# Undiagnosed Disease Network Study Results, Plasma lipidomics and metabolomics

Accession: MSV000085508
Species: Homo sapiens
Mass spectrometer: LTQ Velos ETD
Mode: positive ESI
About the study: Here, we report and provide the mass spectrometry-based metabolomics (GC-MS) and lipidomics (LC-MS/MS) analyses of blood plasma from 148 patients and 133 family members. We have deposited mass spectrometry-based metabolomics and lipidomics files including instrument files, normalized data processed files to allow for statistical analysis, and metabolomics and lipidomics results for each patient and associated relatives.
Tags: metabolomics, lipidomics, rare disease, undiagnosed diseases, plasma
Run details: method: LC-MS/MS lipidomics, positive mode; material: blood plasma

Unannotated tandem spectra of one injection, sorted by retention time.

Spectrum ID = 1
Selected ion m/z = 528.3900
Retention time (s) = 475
peak 104.1066 486 / peak 184.0729 1000 / peak 258.1096 27 / peak 345.3263 24 / peak 510.3816 151 / peak 528.3920 472
//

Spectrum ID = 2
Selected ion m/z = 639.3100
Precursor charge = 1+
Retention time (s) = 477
peak 337.0228 45 / peak 338.0264 34 / peak 339.0276 23 / peak 393.0855 64 / peak 394.0886 96 / peak 395.0904 65 / peak 470.1196 29 / peak 471.1237 28 / peak 525.1791 36 / peak 526.1827 194 /
peak 527.1854 298 / peak 581.2424 33 / peak 582.2447 391 / peak 583.2478 1000 / peak 639.3102 162
//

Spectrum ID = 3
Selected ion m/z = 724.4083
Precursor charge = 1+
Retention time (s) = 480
peak 184.1483 133 / peak 351.2986 151 / peak 393.3381 141 / peak 448.2532 199 / peak 450.9991 169 / peak 477.0797 169 / peak 501.6736 166 / peak 550.2909 155 / peak 577.6028 135 / peak 581.7664 210 /
peak 594.4041 263 / peak 620.5142 171 / peak 637.4982 137 / peak 648.6496 304 / peak 649.5894 198 / peak 662.4734 133 / peak 663.5339 432 / peak 664.5032 197 / peak 666.6016 309 / peak 668.4383 170 /
peak 671.5624 137 / peak 679.9479 181 / peak 681.3556 425 / peak 689.6065 349 / peak 692.5010 178 / peak 705.6586 313 / peak 706.5566 889 / peak 707.6085 1000
//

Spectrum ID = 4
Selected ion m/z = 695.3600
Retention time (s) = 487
peak 184.1327 1000 / peak 307.2687 137 / peak 321.3362 110 / peak 323.1654 95 / peak 381.2469 96 / peak 407.2744 103 / peak 447.2186 95 / peak 451.2540 197 / peak 521.4490 129 / peak 535.2145 111 /
peak 539.3949 108 / peak 549.4844 106 / peak 565.4059 284 / peak 579.3580 260 / peak 595.3235 127 / peak 597.4395 116 / peak 605.6175 111 / peak 607.4781 158 / peak 619.6293 103 / peak 634.6675 181 /
peak 635.6170 211 / peak 637.4554 382 / peak 649.6036 165 / peak 660.5947 106 / peak 675.9698 116 / peak 677.4680 849 / peak 678.6200 283 / peak 687.0463 172
//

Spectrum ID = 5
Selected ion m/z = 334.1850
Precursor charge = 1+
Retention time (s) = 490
peak 95.0605 105 / peak 97.0902 356 / peak 101.1057 208 / peak 113.1331 211 / peak 115.1029 213 / peak 123.1387 129 / peak 125.1591 137 / peak 127.0991 88 / peak 139.1447 72 / peak 149.1740 159 /
peak 155.1991 79 / peak 157.0954 156 / peak 167.1125 94 / peak 169.1312 239 / peak 171.1770 257 / peak 173.2176 107 / peak 177.1912 75 / peak 204.2382 84 / peak 211.2047 95 / peak 257.2256 115 /
peak 271.1802 83 / peak 274.1927 154 / peak 276.2060 75 / peak 292.1017 79 / peak 298.1299 78 / peak 299.2487 275 / peak 316.2299 806 / peak 317.1391 1000
//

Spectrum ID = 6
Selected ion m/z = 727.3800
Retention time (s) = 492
peak 369.1816 81 / peak 557.2062 44 / peak 613.2684 341 / peak 669.3293 1000 / peak 677.4311 24 / peak 727.3825 415
//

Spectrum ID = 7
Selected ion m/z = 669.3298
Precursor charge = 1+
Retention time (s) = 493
peak 181.0257 205 / peak 189.0307 34 / peak 227.0466 36 / peak 245.0933 81 / peak 283.1090 130 / peak 313.1194 320 / peak 339.1719 28 / peak 353.1871 28 / peak 369.1817 1000 / peak 383.1976 36 /
peak 501.1432 42 / peak 557.2058 531 / peak 613.2683 813 / peak 669.3304 331
//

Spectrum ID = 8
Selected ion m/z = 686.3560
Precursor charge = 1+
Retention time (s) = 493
peak 133.0865 74 / peak 133.9096 34 / peak 174.0308 78 / peak 184.0726 243 / peak 189.0296 76 / peak 226.0618 102 / peak 230.0936 256 / peak 241.0610 128 / peak 245.0936 213 / peak 315.8911 34 /
peak 355.4055 32 / peak 369.1826 66 / peak 386.2079 1000 / peak 401.2074 802 / peak 402.7669 33 / peak 457.1573 47 / peak 512.8006 33 / peak 648.0156 36
//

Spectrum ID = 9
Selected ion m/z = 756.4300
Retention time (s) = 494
peak 123.0419 24 / peak 133.0863 34 / peak 184.0736 52 / peak 369.1818 149 / peak 557.2051 66 / peak 613.2685 486 / peak 614.2749 59 / peak 669.3301 1000 / peak 670.3379 141 / peak 756.4341 145
//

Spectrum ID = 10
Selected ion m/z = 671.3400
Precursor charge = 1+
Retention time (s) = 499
peak 181.0256 227 / peak 182.0292 58 / peak 189.0306 36 / peak 227.0460 28 / peak 245.0932 83 / peak 246.0961 49 / peak 283.1089 105 / peak 284.1126 74 / peak 313.1191 261 / peak 314.1227 230 /
peak 315.1251 68 / peak 369.1816 667 / peak 370.1852 898 / peak 371.1876 283 / peak 383.1989 21 / peak 384.1996 28 / peak 502.1469 35 / peak 557.2056 153 / peak 558.2079 550 / peak 559.2106 278 /
peak 613.2663 112 / peak 614.2705 1000 / peak 615.2742 646 / peak 671.3348 356
//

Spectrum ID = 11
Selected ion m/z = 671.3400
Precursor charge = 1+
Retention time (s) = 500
peak 369.2148 40 / peak 370.2270 55 / peak 558.3029 60 / peak 559.2916 30 / peak 613.6455 204 / peak 614.4318 1000 / peak 615.2980 463
//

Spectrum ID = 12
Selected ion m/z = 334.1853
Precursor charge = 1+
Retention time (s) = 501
peak 101.0728 270 / peak 113.1200 180 / peak 115.1372 198 / peak 121.0979 36 / peak 123.1560 128 / peak 124.9958 95 / peak 131.0729 110 / peak 139.1238 45 / peak 141.0723 45 / peak 149.1470 194 /
peak 155.1816 37 / peak 157.1357 109 / peak 167.1122 123 / peak 169.1119 182 / peak 171.0648 201 / peak 183.2032 70 / peak 187.2320 63 / peak 204.1974 35 / peak 205.1894 53 / peak 215.2391 93 /
peak 219.2008 60 / peak 257.2138 97 / peak 288.1220 91 / peak 292.1998 62 / peak 299.2372 174 / peak 306.1414 47 / peak 316.2947 585 / peak 317.2656 1000
//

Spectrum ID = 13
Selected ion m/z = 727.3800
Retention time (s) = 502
peak 128.8796 27 / peak 134.0935 28 / peak 153.8425 31 / peak 236.0818 27 / peak 237.1058 29 / peak 264.7664 26 / peak 284.3470 30 / peak 345.2503 33 / peak 369.1803 73 / peak 416.2677 36 /
peak 543.6994 29 / peak 613.2665 298 / peak 669.3298 1000 / peak 697.5784 34 / peak 727.3820 477
//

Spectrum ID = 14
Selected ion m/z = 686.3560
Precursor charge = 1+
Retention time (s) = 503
peak 108.9999 51 / peak 123.0405 64 / peak 123.0792 55 / peak 133.0857 195 / peak 147.1931 57 / peak 175.1146 47 / peak 184.0728 1000 / peak 184.1858 47 / peak 193.0430 58 / peak 194.1257 46 /
peak 202.2034 46 / peak 255.2329 95 / peak 255.3194 52 / peak 336.3214 45 / peak 407.2550 62 / peak 630.9073 62
//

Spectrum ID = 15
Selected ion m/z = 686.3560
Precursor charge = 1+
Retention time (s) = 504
peak 184.0517 59 / peak 325.2452 30 / peak 343.3280 31 / peak 353.1489 34 / peak 355.0944 42 / peak 383.1311 30 / peak 429.2099 36 / peak 431.1275 40 / peak 442.3314 35 / peak 459.3404 54 /
peak 468.2141 63 / peak 473.3809 42 / peak 555.3148 32 / peak 556.3520 85 / peak 581.3749 35 / peak 598.5878 30 / peak 609.4375 39 / peak 626.2598 53 / peak 627.4998 91 / peak 628.4859 69 /
peak 641.7379 28 / peak 643.4727 39 / peak 650.6582 60 / peak 651.4594 136 / peak 667.9778 68 / peak 668.7496 298 / peak 669.5199 1000 / peak 674.9661 33
//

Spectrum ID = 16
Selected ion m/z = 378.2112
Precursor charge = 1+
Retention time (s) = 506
peak 97.0937 285 / peak 98.9758 531 / peak 111.0758 218 / peak 113.1436 233 / peak 115.0281 370 / peak 123.0580 308 / peak 141.1300 190 / peak 142.1317 118 / peak 151.1723 311 / peak 157.0690 479 /
peak 159.0795 240 / peak 171.1992 109 / peak 173.0612 94 / peak 177.1330 101 / peak 195.1759 180 / peak 196.1343 141 / peak 248.2655 190 / peak 290.2702 96 / peak 315.1986 112 / peak 318.1508 235 /
peak 319.2592 242 / peak 327.2682 104 / peak 333.3508 235 / peak 342.3891 172 / peak 343.2788 184 / peak 359.4209 226 / peak 360.3792 1000 / peak 361.3215 638
//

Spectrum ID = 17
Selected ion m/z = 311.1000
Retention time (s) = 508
peak 123.0794 202 / peak 125.0780 57 / peak 137.1497 92 / peak 151.1115 138 / peak 153.1520 54 / peak 165.2139 118 / peak 179.2116 94 / peak 181.1661 139 / peak 191.2216 54 / peak 195.1671 50 /
peak 197.0704 62 / peak 205.1768 61 / peak 207.1267 66 / peak 209.0243 59 / peak 211.2023 83 / peak 223.1270 178 / peak 225.1661 52 / peak 233.2541 69 / peak 236.9994 98 / peak 251.0532 223 /
peak 253.2373 110 / peak 265.1670 150 / peak 269.3055 56 / peak 275.2332 275 / peak 279.3467 96 / peak 283.1598 52 / peak 292.2581 98 / peak 293.1936 1000
//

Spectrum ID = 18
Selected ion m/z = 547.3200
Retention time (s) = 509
peak 291.2316 33 / peak 309.2873 32 / peak 359.2934 31 / peak 361.2775 41 / peak 377.2838 32 / peak 389.2695 36 / peak 403.3125 43 / peak 405.3861 30 / peak 417.2783 156 / peak 427.2102 32 /
peak 433.3344 97 / peak 443.2745 39 / peak 447.5042 37 / peak 459.4353 55 / peak 471.4153 41 / peak 485.4378 65 / peak 487.2260 179 / peak 488.3192 47 / peak 489.2528 144 / peak 501.4591 52 /
peak 503.3908 39 / peak 511.5369 139 / peak 512.4344 89 / peak 515.3257 42 / peak 528.5203 210 / peak 529.4409 1000 / peak 530.3388 359 / peak 538.7616 35
//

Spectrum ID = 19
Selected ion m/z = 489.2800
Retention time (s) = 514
peak 229.1101 40 / peak 283.1532 36 / peak 291.2604 30 / peak 293.1466 36 / peak 303.2906 50 / peak 317.1513 45 / peak 333.2760 35 / peak 335.2740 35 / peak 359.3320 50 / peak 389.3583 59 /
peak 401.3961 73 / peak 407.2560 39 / peak 412.4180 45 / peak 415.4132 31 / peak 426.3380 47 / peak 427.3755 34 / peak 429.1700 176 / peak 431.3510 115 / peak 444.4930 38 / peak 445.2765 65 /
peak 447.4401 40 / peak 453.3229 152 / peak 454.4264 64 / peak 457.4072 51 / peak 470.5204 153 / peak 471.4305 1000 / peak 472.3391 366 / peak 480.8629 384
//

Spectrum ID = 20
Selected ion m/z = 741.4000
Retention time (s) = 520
peak 123.0414 90 / peak 133.0858 112 / peak 134.0888 31 / peak 137.0569 53 / peak 179.0678 36 / peak 181.0837 43 / peak 184.0732 40 / peak 193.0821 41 / peak 195.0994 34 / peak 209.0778 38 /
peak 219.1730 30 / peak 221.1125 38 / peak 237.1094 73 / peak 253.1045 64 / peak 253.1410 34 / peak 267.1183 47 / peak 281.1371 31 / peak 295.1518 36 / peak 309.2782 461 / peak 310.2816 459 /
peak 323.1459 36 / peak 325.1641 30 / peak 369.1816 109 / peak 381.1863 27 / peak 571.2180 32 / peak 627.2836 334 / peak 683.3459 1000 / peak 741.3959 374
//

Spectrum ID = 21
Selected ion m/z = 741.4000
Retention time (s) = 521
peak 309.2950 140 / peak 310.3076 40 / peak 441.2395 20 / peak 551.4765 21 / peak 611.3536 48 / peak 653.4826 35 / peak 681.4153 41 / peak 683.4383 1000 / peak 722.3972 28 / peak 723.6509 336 /
peak 724.6569 166
//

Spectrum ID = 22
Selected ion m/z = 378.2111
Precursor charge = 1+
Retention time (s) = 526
peak 97.0944 250 / peak 99.1188 298 / peak 109.1332 117 / peak 111.1196 125 / peak 113.0274 240 / peak 115.0455 284 / peak 123.1289 280 / peak 137.1554 102 / peak 141.0919 190 / peak 142.0676 79 /
peak 157.0556 344 / peak 171.1440 89 / peak 177.1451 93 / peak 179.2121 101 / peak 195.1215 204 / peak 197.2008 82 / peak 248.1689 323 / peak 289.3076 121 / peak 290.3383 81 / peak 304.2153 78 /
peak 311.2013 102 / peak 315.2869 115 / peak 318.2079 368 / peak 319.2456 123 / peak 320.2050 107 / peak 343.3889 88 / peak 360.3394 1000 / peak 361.2202 704
//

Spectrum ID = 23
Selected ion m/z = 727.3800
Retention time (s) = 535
peak 251.2318 161 / peak 281.0707 160 / peak 309.1427 185 / peak 325.0628 183 / peak 383.3026 252 / peak 395.2618 204 / peak 423.2329 188 / peak 439.2933 158 / peak 483.2502 176 / peak 495.3888 173 /
peak 497.3246 256 / peak 539.2886 209 / peak 553.4236 178 / peak 595.3817 158 / peak 597.3022 643 / peak 639.3804 339 / peak 651.4399 194 / peak 666.7096 177 / peak 667.5234 459 / peak 669.3048 1000 /
peak 683.2717 169 / peak 690.9244 163 / peak 691.7002 177 / peak 692.5314 179 / peak 708.6653 256 / peak 709.5204 886 / peak 710.6083 344 / peak 718.2988 169
//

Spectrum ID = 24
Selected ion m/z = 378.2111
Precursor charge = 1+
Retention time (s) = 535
peak 99.0842 423 / peak 111.1422 153 / peak 113.0246 171 / peak 115.0752 405 / peak 123.0688 207 / peak 125.1255 77 / peak 133.1744 60 / peak 139.1187 61 / peak 141.1354 178 / peak 142.1771 114 /
peak 151.1147 71 / peak 155.1654 63 / peak 157.1643 162 / peak 159.1614 55 / peak 193.9672 62 / peak 195.2038 97 / peak 215.2639 54 / peak 231.1225 72 / peak 248.2377 222 / peak 311.3069 62 /
peak 318.0759 206 / peak 319.3330 109 / peak 336.3416 60 / peak 342.3368 91 / peak 343.2804 106 / peak 359.4390 225 / peak 360.4454 1000 / peak 361.3796 555
//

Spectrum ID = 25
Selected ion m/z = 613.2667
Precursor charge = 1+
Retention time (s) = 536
peak 181.0257 68 / peak 189.0307 44 / peak 227.0463 56 / peak 245.0932 86 / peak 257.0568 25 / peak 283.1089 133 / peak 297.1245 27 / peak 313.1191 1000 / peak 327.1348 27 / peak 369.1815 276 /
peak 501.1427 78 / peak 557.2053 802 / peak 613.2675 364
//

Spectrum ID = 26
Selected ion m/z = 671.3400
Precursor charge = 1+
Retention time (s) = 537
peak 181.0253 183 / peak 182.0292 54 / peak 183.0298 25 / peak 189.0299 27 / peak 227.0470 23 / peak 245.0929 61 / peak 246.0981 29 / peak 283.1084 63 / peak 284.1121 71 / peak 285.1155 21 /
peak 313.1189 182 / peak 314.1229 186 / peak 315.1246 83 / peak 369.1813 477 / peak 370.1851 736 / peak 371.1874 431 / peak 384.1978 21 / peak 502.1499 31 / peak 557.2068 63 / peak 558.2076 371 /
peak 559.2100 417 / peak 613.2654 46 / peak 614.2704 549 / peak 615.2739 1000 / peak 671.3327 505
//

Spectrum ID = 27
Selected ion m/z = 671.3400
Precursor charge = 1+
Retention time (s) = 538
peak 369.2250 45 / peak 370.2251 58 / peak 558.2625 63 / peak 559.2282 37 / peak 575.3975 32 / peak 593.3911 56 / peak 613.5105 170 / peak 614.3801 1000 / peak 615.2834 556 / peak 639.3394 31 /
peak 653.4257 61 / peak 654.5116 29
//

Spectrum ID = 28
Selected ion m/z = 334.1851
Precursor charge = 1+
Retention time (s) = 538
peak 97.1229 472 / peak 101.1360 368 / peak 109.1366 309 / peak 113.0776 336 / peak 127.1158 81 / peak 131.0894 118 / peak 141.1506 153 / peak 149.1253 210 / peak 157.1187 358 / peak 167.1717 140 /
peak 169.1268 304 / peak 171.1791 383 / peak 183.1698 125 / peak 203.1651 81 / peak 204.2533 129 / peak 215.2156 255 / peak 231.0781 80 / peak 243.2253 82 / peak 267.2428 93 / peak 271.2069 127 /
peak 272.3164 85 / peak 274.3102 195 / peak 276.1939 93 / peak 298.1911 84 / peak 299.2238 233 / peak 315.2589 195 / peak 316.2790 998 / peak 317.2127 1000
//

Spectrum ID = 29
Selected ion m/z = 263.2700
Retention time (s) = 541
peak 95.0851 22 / peak 104.9919 126 / peak 109.1008 33 / peak 121.1007 24 / peak 123.0800 37 / peak 123.1165 27 / peak 132.1380 1000 / peak 135.1166 21 / peak 137.0957 30 / peak 175.1114 20 /
peak 203.1058 32 / peak 205.0833 21 / peak 205.1221 23 / peak 217.1217 29 / peak 217.1583 35 / peak 245.1163 40 / peak 245.1530 78 / peak 245.1889 34 / peak 245.2257 71
//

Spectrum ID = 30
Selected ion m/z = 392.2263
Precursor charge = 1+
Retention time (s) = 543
peak 97.0689 256 / peak 99.0473 350 / peak 109.0705 121 / peak 111.0422 116 / peak 113.1351 267 / peak 115.0491 153 / peak 123.1025 202 / peak 125.0079 129 / peak 127.0467 154 / peak 149.0160 272 /
peak 150.0006 114 / peak 157.0446 279 / peak 167.0818 135 / peak 195.1447 369 / peak 251.1132 133 / peak 262.1909 146 / peak 279.1658 227 / peak 280.1144 322 / peak 329.1364 144 / peak 332.2130 128 /
peak 333.2613 167 / peak 334.3223 149 / peak 347.3503 121 / peak 356.3076 112 / peak 357.2593 392 / peak 373.3672 593 / peak 374.2755 957 / peak 375.1727 1000
//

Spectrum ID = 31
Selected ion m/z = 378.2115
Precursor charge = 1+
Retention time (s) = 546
peak 95.0987 131 / peak 97.1097 389 / peak 109.1413 131 / peak 111.1511 324 / peak 113.0989 312 / peak 115.0594 580 / peak 123.0645 293 / peak 131.1459 145 / peak 139.0940 124 / peak 141.0989 239 /
peak 142.0817 137 / peak 153.1438 119 / peak 155.1898 245 / peak 157.0627 501 / peak 159.1475 87 / peak 177.2252 80 / peak 195.1945 193 / peak 248.2062 497 / peak 262.2870 78 / peak 287.0801 97 /
peak 307.3423 81 / peak 308.2530 126 / peak 318.2773 189 / peak 320.3527 101 / peak 343.2711 107 / peak 359.4420 203 / peak 360.3685 1000 / peak 361.3508 856
//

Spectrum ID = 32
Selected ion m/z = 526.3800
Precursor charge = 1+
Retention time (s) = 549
peak 104.1066 420 / peak 105.1098 123 / peak 184.0729 1000 / peak 185.0766 334 / peak 186.0774 200 / peak 507.3630 50 / peak 508.3657 92 / peak 526.3756 217
//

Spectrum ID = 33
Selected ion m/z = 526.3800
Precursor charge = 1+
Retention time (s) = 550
peak 184.0599 275 / peak 185.0463 95 / peak 186.0634 25 / peak 506.6014 30 / peak 507.4301 1000 / peak 508.3780 500
//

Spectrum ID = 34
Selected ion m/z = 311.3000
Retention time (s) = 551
peak 83.0573 51 / peak 123.0982 212 / peak 137.1681 115 / peak 139.1493 43 / peak 151.1453 119 / peak 153.1807 51 / peak 177.1283 46 / peak 181.1771 120 / peak 183.0136 44 / peak 191.2310 57 /
peak 197.1667 76 / peak 205.1873 75 / peak 207.1189 46 / peak 209.2628 42 / peak 223.1711 123 / peak 229.2418 695 / peak 233.2562 64 / peak 237.2193 94 / peak 249.2751 44 / peak 251.1327 247 /
peak 252.1139 56 / peak 253.2331 176 / peak 265.1931 193 / peak 267.2662 44 / peak 269.2962 71 / peak 275.2521 230 / peak 281.8015 129 / peak 293.2186 1000
//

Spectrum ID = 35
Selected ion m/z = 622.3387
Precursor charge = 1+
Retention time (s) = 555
peak 97.0644 20 / peak 99.0437 25 / peak 104.1066 1000 / peak 162.9464 27 / peak 184.0730 87 / peak 236.9834 48 / peak 282.0405 41 / peak 296.0564 27 / peak 447.2173 188 / peak 459.2175 114 /
peak 477.2275 148 / peak 503.2433 188 / peak 506.2903 474 / peak 562.3161 374 / peak 622.3373 140
//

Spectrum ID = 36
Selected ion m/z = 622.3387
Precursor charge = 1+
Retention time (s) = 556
peak 184.1153 68 / peak 340.2814 34 / peak 341.3229 30 / peak 379.2574 28 / peak 449.3685 34 / peak 481.3878 57 / peak 491.3984 59 / peak 492.3542 77 / peak 503.2871 105 / peak 506.3646 95 /
peak 518.4412 32 / peak 519.3506 80 / peak 533.4565 48 / peak 538.1160 28 / peak 546.4824 41 / peak 547.4615 31 / peak 548.4236 44 / peak 562.2953 1000 / peak 563.3169 185 / peak 564.3431 56 /
peak 577.6074 44 / peak 578.4535 33 / peak 587.4045 93 / peak 603.5042 150 / peak 604.4367 320 / peak 605.3492 209 / peak 612.9033 98 / peak 613.7834 92
//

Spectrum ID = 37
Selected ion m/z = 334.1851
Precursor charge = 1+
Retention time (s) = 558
peak 111.1409 166 / peak 113.1436 240 / peak 121.1083 59 / peak 123.1366 113 / peak 129.1035 47 / peak 131.0964 96 / peak 139.1216 69 / peak 141.1394 85 / peak 149.1114 183 / peak 153.1125 55 /
peak 157.1576 169 / peak 167.1446 152 / peak 169.1644 265 / peak 171.1733 306 / peak 185.0538 55 / peak 201.2396 70 / peak 215.1359 111 / peak 246.2910 84 / peak 257.2105 68 / peak 259.2917 50 /
peak 274.3045 136 / peak 276.2419 98 / peak 289.2199 96 / peak 292.2717 50 / peak 299.2451 151 / peak 315.2133 106 / peak 316.2640 728 / peak 317.1671 1000
//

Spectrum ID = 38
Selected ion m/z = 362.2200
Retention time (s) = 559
peak 97.1233 116 / peak 99.0248 161 / peak 111.1327 65 / peak 113.1161 146 / peak 115.1334 95 / peak 123.1172 73 / peak 132.1489 53 / peak 137.1815 38 / peak 157.1282 151 / peak 167.0996 33 /
peak 181.1451 52 / peak 191.2198 34 / peak 215.1088 32 / peak 232.2042 73 / peak 269.0170 39 / peak 284.7742 31 / peak 295.1667 39 / peak 299.1845 49 / peak 302.2029 91 / peak 311.2194 36 /
peak 316.2905 32 / peak 317.2440 37 / peak 321.2596 39 / peak 327.2204 99 / peak 343.4085 82 / peak 344.2521 340 / peak 345.1657 1000 / peak 345.8032 31
//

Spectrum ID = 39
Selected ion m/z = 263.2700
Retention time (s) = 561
peak 104.9919 86 / peak 109.1009 31 / peak 121.1008 21 / peak 123.0799 31 / peak 123.1163 25 / peak 132.1380 1000 / peak 137.0958 26 / peak 203.1064 25 / peak 217.1218 22 / peak 217.1582 27 /
peak 245.1163 34 / peak 245.1528 63 / peak 245.1894 24 / peak 245.2260 69
//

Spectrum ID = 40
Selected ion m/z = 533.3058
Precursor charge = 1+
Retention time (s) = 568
peak 255.0530 46 / peak 271.1883 46 / peak 327.1251 43 / peak 329.2295 72 / peak 343.3785 45 / peak 359.1937 51 / peak 361.2345 41 / peak 363.0611 53 / peak 403.3230 149 / peak 417.2716 46 /
peak 419.3774 45 / peak 445.3932 196 / peak 457.2780 51 / peak 459.1906 53 / peak 471.4747 48 / peak 473.3125 229 / peak 475.2910 112 / peak 477.2821 44 / peak 487.4380 64 / peak 488.7991 43 /
peak 489.4854 56 / peak 497.4235 132 / peak 498.3071 102 / peak 501.3663 43 / peak 514.6507 211 / peak 515.4799 1000 / peak 516.4366 283 / peak 524.8715 366
//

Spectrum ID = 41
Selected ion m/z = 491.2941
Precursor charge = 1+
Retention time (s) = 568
peak 113.1120 105 / peak 122.9928 146 / peak 125.0844 62 / peak 141.1322 65 / peak 157.0585 102 / peak 169.1323 81 / peak 181.0789 64 / peak 319.1449 72 / peak 362.1656 262 / peak 371.2928 62 /
peak 403.2819 111 / peak 404.3349 86 / peak 415.2959 60 / peak 429.3300 88 / peak 430.4237 54 / peak 431.4779 137 / peak 432.2556 302 / peak 433.4110 64 / peak 434.3048 120 / peak 446.3870 59 /
peak 447.3630 105 / peak 456.3154 55 / peak 457.2615 164 / peak 473.4809 422 / peak 474.4394 1000 / peak 475.2964 541 / peak 483.2286 144 / peak 483.9973 124
//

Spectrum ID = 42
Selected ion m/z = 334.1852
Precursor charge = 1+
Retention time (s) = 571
peak 93.1020 95 / peak 97.1172 319 / peak 99.1185 231 / peak 101.0874 292 / peak 109.1152 220 / peak 113.0355 281 / peak 115.0818 267 / peak 123.1399 120 / peak 141.1470 124 / peak 143.1107 62 /
peak 145.1304 70 / peak 149.1750 152 / peak 153.0607 71 / peak 157.1310 112 / peak 167.1035 190 / peak 169.0549 236 / peak 183.1881 76 / peak 187.1735 81 / peak 204.2476 103 / peak 211.1104 86 /
peak 215.2343 203 / peak 241.2703 69 / peak 246.1080 65 / peak 271.1166 72 / peak 274.1818 183 / peak 299.2338 282 / peak 316.2559 1000 / peak 317.1143 974
//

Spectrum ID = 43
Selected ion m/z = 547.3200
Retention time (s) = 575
peak 123.0891 48 / peak 133.0991 46 / peak 265.2051 36 / peak 309.2729 135 / peak 319.2888 49 / peak 357.2293 37 / peak 373.2601 46 / peak 401.2426 40 / peak 405.3741 52 / peak 415.2610 40 /
peak 417.3819 230 / peak 433.3199 60 / peak 443.0514 36 / peak 447.4634 52 / peak 459.4958 121 / peak 471.4150 44 / peak 473.4244 78 / peak 487.3800 322 / peak 488.4477 62 / peak 489.4788 212 /
peak 501.4014 62 / peak 503.3373 109 / peak 511.3833 135 / peak 512.4212 69 / peak 528.4962 209 / peak 529.4844 1000 / peak 530.4377 407 / peak 538.7052 61
//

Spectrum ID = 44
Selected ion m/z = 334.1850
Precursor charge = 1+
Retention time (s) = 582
peak 99.1055 153 / peak 109.1153 150 / peak 111.1483 85 / peak 112.9677 192 / peak 115.0330 154 / peak 123.1656 148 / peak 139.0432 55 / peak 149.1305 170 / peak 157.1460 236 / peak 164.1684 75 /
peak 167.0721 188 / peak 169.0795 165 / peak 171.1636 334 / peak 183.1991 55 / peak 185.1641 69 / peak 187.1334 67 / peak 215.1665 205 / peak 247.3021 56 / peak 274.2801 171 / peak 275.3002 55 /
peak 288.2791 70 / peak 289.1661 71 / peak 290.2860 71 / peak 292.2548 72 / peak 298.2040 62 / peak 299.2551 249 / peak 316.2425 658 / peak 317.2024 1000
//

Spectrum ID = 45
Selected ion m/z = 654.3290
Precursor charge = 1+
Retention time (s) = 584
peak 99.0259 28 / peak 329.0959 93 / peak 330.0994 79 / peak 352.9984 25 / peak 385.1591 21 / peak 409.0625 87 / peak 410.0659 79 / peak 486.0949 33 / peak 541.1562 147 / peak 542.1586 468 /
peak 597.2177 146 / peak 598.2216 1000
//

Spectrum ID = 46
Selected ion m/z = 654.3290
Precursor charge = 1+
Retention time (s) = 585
peak 541.2895 22 / peak 542.2115 64 / peak 597.3198 117 / peak 598.2858 768 / peak 636.7237 57 / peak 637.3594 1000
//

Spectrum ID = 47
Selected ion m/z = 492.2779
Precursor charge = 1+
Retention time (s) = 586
peak 111.0505 72 / peak 113.0612 102 / peak 123.1404 191 / peak 137.1559 78 / peak 139.1441 44 / peak 141.1253 48 / peak 157.0745 96 / peak 179.1728 46 / peak 248.1837 56 / peak 319.3079 43 /
peak 345.2044 44 / peak 362.2956 257 / peak 403.3478 59 / peak 404.4005 62 / peak 415.4098 41 / peak 417.3061 45 / peak 418.3475 42 / peak 429.3641 66 / peak 431.4568 61 / peak 432.3209 257 /
peak 433.2892 85 / peak 447.5064 104 / peak 457.3887 196 / peak 473.4399 337 / peak 474.5237 1000 / peak 475.3362 439 / peak 483.3777 52 / peak 484.0054 172
//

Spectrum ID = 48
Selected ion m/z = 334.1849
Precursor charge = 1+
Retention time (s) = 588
peak 99.1304 236 / peak 101.0561 216 / peak 109.1378 134 / peak 111.0477 145 / peak 113.0597 183 / peak 115.1063 326 / peak 123.1253 120 / peak 127.1182 72 / peak 131.0162 73 / peak 141.0928 111 /
peak 149.0692 154 / peak 157.1480 132 / peak 167.1699 123 / peak 169.1425 207 / peak 171.0825 267 / peak 185.1150 42 / peak 192.1742 40 / peak 204.1159 67 / peak 215.1399 80 / peak 225.1252 40 /
peak 257.2551 58 / peak 267.1252 45 / peak 276.2039 51 / peak 288.6935 47 / peak 298.3368 107 / peak 299.2296 163 / peak 316.1991 521 / peak 317.1057 1000
//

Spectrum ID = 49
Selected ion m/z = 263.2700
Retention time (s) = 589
peak 104.9919 121 / peak 109.1007 26 / peak 121.1009 21 / peak 123.0801 30 / peak 123.1163 24 / peak 132.1380 1000 / peak 137.0958 30 / peak 203.1057 32 / peak 205.0847 22 / peak 205.1213 21 /
peak 217.1212 28 / peak 217.1582 30 / peak 221.1167 20 / peak 245.1166 41 / peak 245.1526 71 / peak 245.1894 22 / peak 245.2257 54
//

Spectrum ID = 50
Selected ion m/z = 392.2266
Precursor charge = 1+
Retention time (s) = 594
peak 95.1002 88 / peak 109.0863 129 / peak 113.0312 323 / peak 115.0151 162 / peak 127.0799 128 / peak 137.1833 85 / peak 141.1416 83 / peak 149.0171 315 / peak 150.1133 124 / peak 157.0357 315 /
peak 167.1946 104 / peak 171.1402 117 / peak 195.0844 202 / peak 251.2570 97 / peak 261.1539 114 / peak 262.1254 119 / peak 265.2772 85 / peak 279.2390 220 / peak 280.1593 297 / peak 329.2987 122 /
peak 332.3221 204 / peak 334.2818 126 / peak 355.6814 86 / peak 356.3789 122 / peak 357.1945 283 / peak 373.3044 557 / peak 374.2596 1000 / peak 375.1693 881
//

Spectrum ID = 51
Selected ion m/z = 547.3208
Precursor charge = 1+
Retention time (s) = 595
peak 289.2343 41 / peak 309.3780 115 / peak 343.1875 43 / peak 349.3978 40 / peak 361.2634 72 / peak 379.2585 40 / peak 389.4120 46 / peak 403.3884 42 / peak 417.2059 204 / peak 431.1482 47 /
peak 433.2983 53 / peak 447.3065 43 / peak 459.2648 93 / peak 471.3676 45 / peak 473.2505 58 / peak 485.3140 88 / peak 487.3028 301 / peak 488.4734 64 / peak 489.3027 131 / peak 501.5232 68 /
peak 503.2988 98 / peak 511.4484 137 / peak 512.3029 149 / peak 528.5497 346 / peak 529.4080 1000 / peak 530.3992 445 / peak 536.4701 43 / peak 538.5969 78
//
